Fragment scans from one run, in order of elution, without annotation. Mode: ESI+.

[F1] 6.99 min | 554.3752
554.3745/100,552.3979/1,551.6402/2
541.4150/1,481.2697/1,376.2076/1
177.1103/1,133.0872/1,97.0985/1
89.0600/1

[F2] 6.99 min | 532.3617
532.3596/100,530.3930/1,529.4080/2
526.2903/1,525.2989/1,498.2617/1
460.9969/1,177.1165/3,144.0794/1
122.0651/1

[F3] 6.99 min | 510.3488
510.3446/100,502.2862/6,481.2295/5
177.1165/7,172.1135/8,166.0879/5
143.9449/5,135.1084/5,133.0872/11
89.0618/5

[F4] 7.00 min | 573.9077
540.6885/49,513.3710/58,487.8027/44
465.2581/33,333.1935/37,298.2306/33
221.1404/36,182.0449/47,177.1080/44
166.0879/100

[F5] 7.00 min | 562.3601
560.3871/100,503.3310/37,500.3732/21
451.2304/17,448.2684/32,391.2038/19
254.1366/16,197.0819/95,179.0698/30
151.0757/23

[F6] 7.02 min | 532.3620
532.3610/100,456.7498/1,355.2548/1
333.1903/1,219.1728/1,177.1162/1
166.0876/2,133.0844/2,131.0700/1
125.0619/1

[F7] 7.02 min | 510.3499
510.3447/100,334.2033/3,333.1903/5
325.1531/3,261.1743/3,172.1132/3
155.1038/3,146.0938/4,133.0887/5
89.0588/6

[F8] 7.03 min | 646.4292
646.4262/100,644.4000/51,586.4053/26
584.3927/20,534.3010/12,414.2644/17
281.1494/15,280.1495/27,262.1442/21
234.1465/14

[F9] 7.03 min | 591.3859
591.3845/100,554.3644/4,549.3920/4
517.3280/8,480.2625/5,479.2565/45
461.2394/5,245.1123/4,207.0679/5
199.1470/5

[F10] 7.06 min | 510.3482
510.3478/100,507.4150/3,428.9605/3
231.2146/3,215.0968/3,166.0878/4
144.0799/5,134.0865/3,90.0646/3
89.0610/5

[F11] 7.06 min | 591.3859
591.3894/100,589.4465/9,479.2556/18
461.2431/10,378.2378/9,321.1202/8
310.0913/11,286.1588/8,176.1084/12
175.1117/9

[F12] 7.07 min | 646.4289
646.4329/100,644.4099/43,586.4089/27
535.3115/12,474.2845/21,414.2638/13
280.1530/16,234.1509/16,216.1366/20
205.0883/15

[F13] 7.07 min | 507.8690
412.8244/75,410.3545/100,331.1809/75
286.1803/80,227.9887/92,200.1019/88
194.1419/100,166.0878/92,133.0845/92
129.0856/90

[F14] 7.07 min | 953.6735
953.6733/100,563.3604/8,561.3999/9
560.3922/19,501.3681/5,478.3207/5
448.2511/5,385.3618/5,197.0838/6
147.0895/4

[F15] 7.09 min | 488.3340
488.3346/100,481.2580/13,417.2663/10
363.2051/11,212.2090/11,183.1001/10
179.1756/11,177.1083/11,156.0743/10
153.0945/9

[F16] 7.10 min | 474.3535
474.3494/100,417.2892/22,365.1970/50
362.2358/31,305.1653/20,172.1138/7
171.0647/64,153.0542/59,135.0468/13
125.0589/16

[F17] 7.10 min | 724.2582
686.2336/13,685.2336/58,684.2402/38
683.2357/100,669.1976/10,667.2018/15
399.0849/6,359.0446/10,333.0332/7
279.1062/7

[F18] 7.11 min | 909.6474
909.6483/100,888.6741/3,737.0260/3
413.2590/6,290.2170/3,289.2008/5
288.1949/38,287.1872/22,286.1815/57
144.0598/3

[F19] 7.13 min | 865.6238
865.6271/100,495.2985/6,478.3227/14
477.3242/49,475.3589/26,474.3564/75
472.3366/6,413.2710/5,391.2810/6
365.1953/5

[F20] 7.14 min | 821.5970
821.5997/100,441.1535/2,430.2472/5
429.2435/26,415.3943/2,355.1845/3
244.1265/2,227.0762/2,199.1390/2
152.1027/2

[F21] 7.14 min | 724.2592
686.2401/9,685.2356/40,684.2427/32
683.2355/100,669.1962/5,668.2072/11
667.2081/14,415.1042/5,399.0763/6
333.0353/6

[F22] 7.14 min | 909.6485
909.6436/27,656.1923/10,578.5168/11
577.5237/10,289.2044/12,288.2001/85
287.1823/22,286.1779/100,197.1203/9
162.0765/13

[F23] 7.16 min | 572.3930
572.3921/100,512.3710/20,461.2731/7
460.2645/22,400.2479/11,288.1220/8
266.1375/30,248.1309/20,220.1359/11
202.1234/10

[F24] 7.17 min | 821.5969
821.5978/100,769.7396/3,575.5143/3
487.3560/3,486.3602/10,440.0685/2
394.3102/2,392.2796/3,391.2822/3
374.2324/3

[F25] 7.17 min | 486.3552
486.3555/100,468.4484/3,375.2384/13
374.2306/57,262.1022/14,245.0929/3
244.0860/2,185.0762/2,120.0665/3
93.0652/3

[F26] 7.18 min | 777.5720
777.5728/100,414.2676/1,413.2693/10
391.2818/5,301.1524/2,286.1724/2
274.1150/1,229.1454/1,222.1369/1
133.0920/1

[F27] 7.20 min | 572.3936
572.3922/100,512.3730/23,460.2657/26
400.2430/23,348.1388/6,266.1394/39
248.1277/31,220.1318/10,202.1236/24
175.1144/8

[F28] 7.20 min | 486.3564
486.3545/100,483.3644/1,376.2387/1
375.2347/11,374.2296/57,270.2661/1
262.1030/5,259.1084/1,223.1164/2
120.0594/1

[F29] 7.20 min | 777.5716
777.5721/100,774.4860/2,557.1453/2
439.3065/3,413.2652/3,315.2197/2
314.2112/4,297.2079/2,286.1805/2
194.1065/2

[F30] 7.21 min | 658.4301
658.4323/100,599.4332/32,598.4130/35
486.2820/23,424.3265/21,292.1557/44
291.1321/20,274.1439/24,269.1450/30
247.1398/30

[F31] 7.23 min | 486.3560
486.3531/100,484.3846/7,483.3616/16
468.4866/5,374.2295/65,342.1870/5
263.0844/6,262.1083/7,243.1412/6
228.1818/6

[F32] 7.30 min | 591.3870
591.3875/100,533.3744/5,531.3734/5
481.2722/12,480.2700/9,479.2639/21
419.2426/5,213.0758/17,193.0528/11
165.0544/7

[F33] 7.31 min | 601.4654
601.4656/100,598.3734/9,434.2875/4
426.3244/6,350.3824/4,288.1966/5
278.1822/4,261.1674/9,260.1639/17
219.1826/4

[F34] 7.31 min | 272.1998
272.2018/100,270.1871/64,186.0645/11
185.0760/30,184.0735/41,175.0596/12
173.0765/10,172.0777/38,159.0676/51
145.0482/10

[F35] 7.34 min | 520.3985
520.4025/42,408.2706/10,296.1495/20
278.1422/29,251.1514/17,250.1442/100
232.1309/11,191.1054/22,190.1225/16
149.0938/13

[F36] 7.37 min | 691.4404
691.4411/100,688.4780/20,631.4217/24
325.1674/15,269.1055/59,251.0920/61
233.0804/26,223.0942/13,205.0878/35
187.0779/15

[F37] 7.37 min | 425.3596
425.3619/82,423.3278/100,414.7578/6
408.2958/9,407.2979/10,391.2540/9
357.1452/5,307.0134/5,198.0970/6
185.1287/6

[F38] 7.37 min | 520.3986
520.3975/22,408.2760/23,296.1494/18
278.1404/20,251.1441/13,250.1438/100
232.1341/23,191.1073/23,190.1284/10
149.0961/15

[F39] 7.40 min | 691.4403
691.4410/61,689.4818/24,688.4769/45
628.4469/15,269.1036/29,252.0927/17
251.0921/100,233.0803/29,223.0965/16
205.0866/16

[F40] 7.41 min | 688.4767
688.4820/100,686.4638/20,628.4496/33
325.1569/17,308.1523/29,290.1408/21
269.0998/16,251.0933/73,233.0784/74
205.0889/33

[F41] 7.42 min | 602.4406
602.4399/62,600.4258/13,545.3824/35
493.2744/15,490.3127/11,433.2590/16
225.0761/100,207.0643/27,179.0698/14
161.0593/21

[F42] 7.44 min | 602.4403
602.4389/100,600.4212/20,545.3838/17
493.2788/13,490.3126/27,433.2542/11
281.1316/10,225.0773/46,207.0635/16
189.0528/10

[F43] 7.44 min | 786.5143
786.5101/100,726.4998/16,554.3430/15
364.1695/18,346.1634/48,328.1553/15
318.1668/21,301.1624/14,300.1584/22
254.1555/17

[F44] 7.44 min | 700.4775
700.4734/100,640.4465/21,588.3567/9
528.3254/22,416.1983/10,320.1483/51
302.1371/11,274.1430/16,256.1357/9
201.1321/8

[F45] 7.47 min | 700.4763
700.4756/100,640.4604/13,588.3615/8
529.3369/8,528.3312/19,416.2059/7
320.1522/16,274.1411/12,256.1335/11
246.1519/11

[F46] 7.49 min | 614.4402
614.4394/100,612.4197/6,611.4106/6
503.4305/3,503.3165/6,502.3148/36
391.1901/3,390.1866/11,372.1770/6
276.1473/3

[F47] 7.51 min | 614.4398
614.4422/100,612.9312/2,559.6477/2
503.3274/9,502.3173/30,392.2385/2
391.1940/2,390.1902/6,377.3351/2
221.0801/2

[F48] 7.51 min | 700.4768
700.4744/100,588.3438/17,528.3367/12
432.1324/12,321.1423/11,320.1550/23
301.1229/11,274.1371/17,253.0709/20
182.0457/11

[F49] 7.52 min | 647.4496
647.4513/100,645.5028/12,537.3463/8
536.3374/12,535.3219/25,424.2108/5
423.2043/5,279.1730/5,130.1602/6
85.1027/7

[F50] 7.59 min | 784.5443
781.3828/4,607.3843/7,496.2692/6
495.2629/10,439.2059/6,379.2175/4
125.9689/4,124.0873/10,123.0949/18
122.0968/100

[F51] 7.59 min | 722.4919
686.4262/14,685.4360/100,608.3901/12
607.3898/48,552.3333/17,551.3314/57
496.2666/28,495.2684/58,440.2130/20
439.2048/45

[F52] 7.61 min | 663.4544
608.3966/10,607.3904/27,552.3340/26
551.3280/75,496.2671/30,495.2621/100
440.2054/25,439.2011/64,384.1429/10
383.1416/41

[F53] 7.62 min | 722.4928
686.4401/9,685.4310/100,663.4544/10
607.3923/31,552.3408/15,551.3254/36
496.2669/15,495.2641/56,439.2133/14
383.1540/8

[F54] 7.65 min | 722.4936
686.4422/11,685.4398/100,663.4735/7
608.3976/11,607.3889/25,551.3287/18
496.2652/7,495.2647/30,439.2001/17
383.1427/7

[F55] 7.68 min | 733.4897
733.4860/100,731.5186/12,561.3461/15
505.2677/11,297.0966/26,279.0854/21
261.0764/15,235.0974/9,233.0753/8
207.1056/15

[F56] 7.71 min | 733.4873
733.4832/100,673.4531/14,561.3354/13
297.1003/21,279.0816/30,261.0762/15
251.0974/13,233.0780/17,207.1053/13
189.0913/12

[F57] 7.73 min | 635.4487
635.4410/100,633.4403/86,554.3639/13
523.3241/10,521.3112/21,465.2344/10
409.1866/20,293.1661/9,256.2224/10
190.0864/11

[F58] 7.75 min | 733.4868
733.4887/100,731.5263/15,730.5261/21
673.4608/15,353.1596/32,297.0982/40
280.0937/14,279.0898/51,239.0947/17
233.0786/43

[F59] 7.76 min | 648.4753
535.3246/88,323.1769/30,304.1592/57
286.1452/100,276.1594/28,229.0707/42
217.1211/32,211.0615/62,193.0512/60
175.0361/28

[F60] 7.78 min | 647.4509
647.4462/100,536.3260/8,535.3200/24
475.1962/3,423.2005/8,378.2277/4
350.1624/3,286.1392/5,229.0697/4
190.1215/4

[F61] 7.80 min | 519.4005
519.4006/100,517.4072/8,516.3488/12
478.3612/7,399.3495/8,385.6736/5
334.1678/7,293.1331/6,150.1350/10
123.0738/8

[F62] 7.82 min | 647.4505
647.4483/100,591.3828/3,589.4370/4
537.3285/5,536.3333/3,535.3233/17
423.1964/8,286.1440/2,214.0788/2
213.0745/4

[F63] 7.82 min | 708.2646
685.2507/13,670.2372/15,669.2339/60
668.2379/57,667.2350/100,652.2125/9
651.1985/12,433.1297/9,383.0794/10
317.0452/11

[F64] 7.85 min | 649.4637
649.4685/100,647.4510/82,589.4435/14
537.3353/27,535.3295/29,477.3120/14
423.2096/18,213.0766/63,211.0595/14
195.0655/19

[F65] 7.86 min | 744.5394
744.5415/82,742.5160/20,687.4824/33
515.3376/18,308.1494/27,269.1018/100
262.1418/17,251.0933/73,233.0864/43
205.0867/39

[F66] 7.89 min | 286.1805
286.1840/100,284.3351/15,202.0880/12
201.0847/11,200.0936/14,188.0701/22
186.0557/41,175.0623/58,147.0669/19
146.0667/11

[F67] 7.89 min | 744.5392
744.5427/81,742.5338/21,687.4832/24
575.3521/24,572.4007/22,269.1038/100
262.1430/29,251.0905/85,233.0833/22
187.0732/23

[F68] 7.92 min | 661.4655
661.4685/100,659.4964/5,658.5057/4
550.3539/6,549.3418/17,437.2090/7
226.0783/6,225.0776/27,207.0716/5
197.0845/7

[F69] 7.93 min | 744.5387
744.5380/100,742.5252/29,684.5215/26
572.4055/32,463.2254/20,308.1483/42
269.1020/67,252.0946/19,251.0924/99
177.0831/19

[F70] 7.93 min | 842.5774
842.5809/100,670.4299/31,610.4030/20
364.1731/32,346.1635/75,328.1569/22
318.1731/43,300.1582/46,272.1601/17
254.1584/16

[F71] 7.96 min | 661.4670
661.4722/100,658.5038/9,601.4473/13
549.3421/18,489.3244/10,377.1928/9
225.0774/53,197.0849/9,179.0739/9
161.0596/10

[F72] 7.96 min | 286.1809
286.1852/100,284.3239/12,188.0733/46
186.0544/61,183.0625/14,175.0644/75
170.0888/13,160.0689/14,159.0676/22
146.0660/30

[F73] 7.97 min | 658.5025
658.5064/34,601.4479/24,549.3468/17
489.3244/19,377.1937/14,243.0893/14
225.0762/100,207.0661/19,189.0527/14
179.0684/22

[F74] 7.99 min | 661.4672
661.4709/100,659.5103/8,658.5061/13
601.4501/19,549.3453/10,489.3230/19
377.1964/10,225.0777/63,207.0677/16
161.0608/11

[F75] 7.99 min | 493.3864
493.3937/56,491.3181/9,490.3562/10
480.4574/9,457.3672/9,382.2605/28
381.2662/100,357.1468/9,269.1339/11
171.1211/9

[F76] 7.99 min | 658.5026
658.5064/66,601.4434/22,546.3767/16
489.3214/20,243.0906/13,226.0806/19
225.0777/100,207.0656/28,189.0539/13
179.0724/23

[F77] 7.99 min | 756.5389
756.5443/100,696.5209/15,584.3991/26
472.2647/27,321.1637/13,320.1566/56
317.1663/11,274.1476/14,256.1344/11
228.1464/15

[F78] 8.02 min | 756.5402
756.5403/100,696.5190/16,584.3957/29
473.2696/11,472.2671/21,320.1517/44
302.1402/17,274.1418/24,256.1356/16
201.1300/9

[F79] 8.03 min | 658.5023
658.5037/44,601.4495/7,549.3427/18
546.3824/12,489.3274/8,243.0914/8
225.0748/100,207.0666/16,179.0697/9
161.0579/10

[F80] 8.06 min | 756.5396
756.5356/100,644.4219/18,584.3938/34
532.2916/25,472.2673/26,320.1489/38
292.1541/19,274.1424/18,246.1502/25
228.1363/19

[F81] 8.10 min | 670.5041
670.5005/100,668.5426/8,559.3621/11
558.3744/33,447.2471/19,446.2468/18
334.1223/12,312.2953/8,265.1700/9
88.1155/11

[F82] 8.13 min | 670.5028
670.5034/100,559.3875/11,558.3764/41
447.2386/6,446.2500/25,428.2491/5
334.1244/5,277.1188/5,205.1470/4
174.1267/5

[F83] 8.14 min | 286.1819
286.1845/100,284.3079/10,212.1070/11
202.0891/22,188.0731/31,186.0521/30
184.0720/10,176.0681/11,175.0626/51
172.0972/10

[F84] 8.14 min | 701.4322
701.4340/100,660.4437/8,513.2422/9
480.7204/12,433.3426/10,338.0962/9
279.2683/11,260.1668/9,258.1474/13
122.1006/11

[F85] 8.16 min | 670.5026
670.5035/100,559.3818/15,558.3736/39
447.2542/8,446.2539/28,428.2407/7
358.2045/5,334.1248/10,316.1139/6
211.2531/5

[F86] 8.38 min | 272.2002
272.2024/100,270.1877/41,188.0634/8
186.0809/9,185.0814/19,184.0755/32
175.0621/26,172.1479/7,172.0727/19
159.0695/29

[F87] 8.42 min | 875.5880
875.5894/56,873.6382/24,872.6196/21
815.5632/18,420.1895/19,362.1625/22
323.1169/100,305.1037/36,287.0872/23
277.1069/27

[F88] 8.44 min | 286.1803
284.2031/18,268.1540/9,240.2280/15
198.0920/16,188.0733/33,186.0554/93
175.0627/100,159.0708/12,147.0661/23
146.0559/11

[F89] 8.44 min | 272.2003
272.2025/100,270.1896/44,198.0918/9
186.0729/11,185.0839/57,184.0768/40
175.0582/14,173.0769/10,172.0878/9
159.0654/27

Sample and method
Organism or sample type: Pseudomonas aeruginosa
Acquired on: microTOF LC
Extract: ethyl acetate/methanol
Strain: PA14
Genotype: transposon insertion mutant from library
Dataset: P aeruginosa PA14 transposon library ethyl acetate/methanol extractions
